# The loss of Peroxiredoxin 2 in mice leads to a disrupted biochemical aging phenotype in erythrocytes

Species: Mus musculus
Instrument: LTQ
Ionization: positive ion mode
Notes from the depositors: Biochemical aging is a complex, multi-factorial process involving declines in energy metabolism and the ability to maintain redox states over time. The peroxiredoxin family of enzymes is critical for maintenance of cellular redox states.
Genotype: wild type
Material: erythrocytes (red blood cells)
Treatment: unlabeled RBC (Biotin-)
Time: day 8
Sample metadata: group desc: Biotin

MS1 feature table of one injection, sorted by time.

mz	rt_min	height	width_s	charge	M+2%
340.3	2.82	1.7e4	2	-	-
339.2	2.82	1.5e4	2	-	-
318.1	2.82	9.9e3	5	-	-
300.1	2.83	8.9e3	10	-	-
221.1	2.83	7.4e3	11	-	-
388.2	2.84	7.2e4	2	1	17
459.0	2.84	1.2e4	2	1	-
393.4	2.84	8.9e3	3	-	-
121.2	2.85	2.1e4	11	-	-
178.1	2.85	1.9e4	24	-	-
407.3	2.86	1.8e4	2	-	-
418.4	2.86	1.3e4	12	-	-
230.1	2.86	1.2e4	8	-	-
384.3	2.86	9.2e3	4	-	-
301.1	2.86	8.7e3	10	-	-
385.3	2.86	8.5e3	4	-	-
212.1	2.87	2.2e4	11	-	-
190.1	2.87	1.6e4	24	-	-
193.1	2.87	1.3e4	19	-	-
416.1	2.87	1.3e4	3	-	-
258.1	2.87	9.0e3	11	-	-
810.9	2.87	7.9e3	10	-	-
392.1	2.87	7.8e3	5	-	-
296.1	2.88	9.4e3	4	-	-
298.1	2.88	7.8e3	10	-	-
194.1	2.89	3.3e4	3	-	-
211.0	2.89	2.7e4	3	-	-
216.2	2.89	1.9e4	10	-	-
126.2	2.90	9.3e3	6	-	-
229.1	2.91	1.1e4	11	-	-
364.8	2.93	3.7e4	2	1	-
347.2	2.93	2.0e4	2	-	-
127.2	2.93	2.0e4	107	-	-
410.0	2.93	1.4e4	6	-	-
329.4	2.93	1.3e4	3	-	-
348.2	2.93	1.2e4	2	1	-
228.1	2.93	1.0e4	11	-	-
144.2	2.93	9.8e3	24	-	-
209.1	2.93	2.0e4	10	-	-
101.2	2.93	1.0e4	9	-	-
427.8	2.94	8.1e3	5	-	-
354.0	2.95	1.4e4	3	-	-
375.7	2.95	1.3e4	2	-	-
425.8	2.95	1.1e4	4	-	-
486.6	2.95	7.0e4	2	-	-
487.9	2.95	6.6e4	2	-	-
639.8	2.95	6.5e4	2	1	5
637.7	2.95	5.0e4	3	-	-
490.6	2.95	4.2e4	2	1	5
638.9	2.95	3.8e4	2	-	-
268.1	2.95	2.3e4	2	-	-
266.1	2.95	2.2e4	2	-	-
377.8	2.95	1.5e4	1	-	-
379.1	2.95	1.5e4	2	-	-
412.7	2.95	1.4e4	2	-	-
276.8	2.95	1.3e4	1	-	-
303.9	2.95	1.2e4	3	-	-
352.0	2.95	1.1e4	3	-	-
413.8	2.95	1.0e4	2	-	-
597.8	2.95	1.0e4	2	-	-
589.8	2.95	1.0e4	2	-	-
372.3	2.95	1.0e4	2	-	-
275.0	2.95	9.7e3	3	-	-
341.9	2.95	9.3e3	4	-	-
306.0	2.95	7.6e3	3	-	-
637.5	2.96	4.5e4	2	-	-
377.0	2.96	1.5e4	5	-	-
379.6	2.96	1.4e4	3	-	-
429.9	2.96	1.2e4	2	-	-
374.8	2.96	1.1e4	3	-	-
305.1	2.96	8.4e3	3	-	-
251.1	2.97	1.3e4	13	-	-
113.2	2.97	7.7e3	16	-	-
214.1	2.98	4.0e4	2	-	-
216.2	2.98	2.3e4	11	-	-
195.1	2.99	6.6e4	35	-	-
432.2	2.99	6.1e4	2	1	6
219.1	2.99	2.1e4	3	-	-
230.1	2.99	9.8e3	13	-	-
409.4	2.99	8.8e3	3	-	-
142.2	3.00	4.7e4	2	-	-
143.2	3.00	2.1e4	13	-	-
411.7	3.00	3.3e4	18	-	-
515.2	3.00	8.2e3	2	1	-
148.3	3.01	2.2e4	13	-	-
280.1	3.01	1.7e4	3	-	-
811.1	3.01	9.4e3	3	-	-
140.2	3.01	7.5e3	9	-	-
160.2	3.02	1.5e4	25	-	-
460.2	3.02	1.1e4	2	1	23
409.0	3.03	9.0e3	7	-	-
360.3	3.04	1.4e4	2	1	29
810.8	3.04	8.1e3	4	-	-
121.2	3.06	2.0e4	13	-	-
417.3	3.07	3.4e4	13	-	-
182.2	3.08	6.2e4	3	-	-
312.4	3.08	8.7e3	6	-	-
563.1	3.10	2.5e4	3	1	11
416.2	3.10	1.2e4	2	-	-
321.1	3.10	1.5e4	2	-	-
207.1	3.11	2.2e4	12	-	-
340.2	3.11	9.1e3	3	-	-
303.2	3.11	7.5e3	5	-	-
476.2	3.12	5.8e4	2	1	9
490.2	3.13	6.6e4	2	1	5
411.4	3.13	3.8e4	12	-	-
233.2	3.13	1.7e4	12	-	-
242.1	3.13	1.2e4	4	-	-
495.3	3.13	1.1e4	2	1	-
129.2	3.13	4.0e4	12	-	-
227.1	3.13	1.7e4	5	-	-
191.1	3.13	1.4e4	12	-	-
811.0	3.13	1.3e4	5	-	-
409.2	3.13	1.2e4	15	-	-
119.1	3.13	1.1e4	14	-	-
128.2	3.13	1.0e4	13	-	-
258.1	3.13	8.4e3	11	-	-
210.0	3.14	4.8e4	5	-	-
410.3	3.14	1.6e4	11	-	-
134.2	3.14	1.2e4	13	-	-
288.0	3.14	8.2e3	3	-	-
228.1	3.15	1.1e4	12	-	-
221.1	3.15	8.1e3	12	-	-
626.6	3.16	1.6e4	2	-	-
255.1	3.17	5.8e4	3	-	-
262.1	3.17	2.0e4	3	-	-
627.6	3.17	1.9e4	3	1	-
461.8	3.17	1.6e4	2	-	-
332.1	3.17	1.6e4	2	-	-
362.0	3.17	1.1e4	2	-	-
633.9	3.17	8.8e3	3	-	-
348.1	3.18	5.5e4	2	1	-
561.1	3.18	5.4e4	2	1	-
327.0	3.18	2.8e4	2	-	-
471.7	3.18	2.5e4	2	1	-
319.1	3.18	2.5e4	2	-	-
627.3	3.18	2.4e4	3	1	-
329.2	3.18	2.3e4	3	-	-
563.2	3.18	2.1e4	2	-	-
350.1	3.18	1.7e4	3	1	-
317.2	3.18	1.4e4	3	-	-
249.1	3.18	1.3e4	2	-	-
290.0	3.18	1.3e4	3	-	-
304.2	3.18	3.2e4	2	-	-
139.1	3.18	3.0e4	6	-	-
277.0	3.18	2.9e4	3	-	-
248.1	3.18	1.7e4	5	-	-
282.1	3.18	1.2e4	5	-	-
447.3	3.18	1.1e4	3	-	-
344.9	3.18	8.6e3	5	-	-
291.1	3.18	8.0e3	3	-	-
632.9	3.19	1.9e4	3	-	-
188.1	3.20	2.5e4	10	-	-
209.1	3.21	2.5e4	34	-	-
558.2	3.21	9.6e3	1	-	-
410.9	3.21	2.9e4	7	-	-
320.1	3.21	1.1e4	3	-	-
412.8	3.22	1.6e4	3	1	-
331.1	3.22	1.1e4	6	-	-
321.1	3.22	1.0e4	3	-	-
265.2	3.22	8.7e3	7	-	-
305.2	3.22	7.4e3	3	-	-
520.2	3.23	6.0e4	2	1	3
189.1	3.23	2.0e4	21	-	-
460.2	3.23	1.1e4	2	-	-
101.2	3.23	9.3e3	3	-	-
124.1	3.23	5.7e4	21	-	-
172.2	3.23	4.0e4	10	-	-
226.1	3.23	1.8e4	4	-	-
250.1	3.23	8.7e3	9	-	-
534.3	3.24	4.7e4	2	1	13
464.2	3.24	1.0e4	2	1	-
539.4	3.24	9.2e3	2	-	-
462.0	3.24	8.7e3	3	1	-
156.2	3.24	8.2e3	7	-	-
383.4	3.25	1.3e4	11	-	-
361.2	3.26	3.5e4	2	1	-
329.9	3.26	2.2e4	11	-	-
295.2	3.26	1.5e4	3	-	-
296.2	3.26	1.3e4	3	-	-
349.1	3.26	9.6e3	2	-	-
517.1	3.27	1.1e4	2	-	-
369.3	3.28	8.2e3	22	-	-
810.9	3.28	9.9e3	4	-	-
233.4	3.30	2.5e4	16	-	-
266.1	3.30	8.9e3	4	-	-
194.1	3.31	2.6e4	16	-	-
411.8	3.31	2.2e4	6	-	-
121.2	3.31	1.6e4	20	-	-
485.2	3.31	1.1e4	2	1	14
411.4	3.31	3.8e4	12	-	-
560.4	3.31	1.3e4	2	1	-
259.2	3.31	8.9e3	9	-	-
426.0	3.32	1.3e4	14	-	-
564.3	3.33	4.4e4	2	1	-
392.1	3.33	7.6e3	5	-	-
578.3	3.34	3.6e4	2	1	8
412.5	3.34	1.2e4	4	-	-
125.2	3.34	9.5e3	21	-	-
411.0	3.36	3.1e4	16	-	-
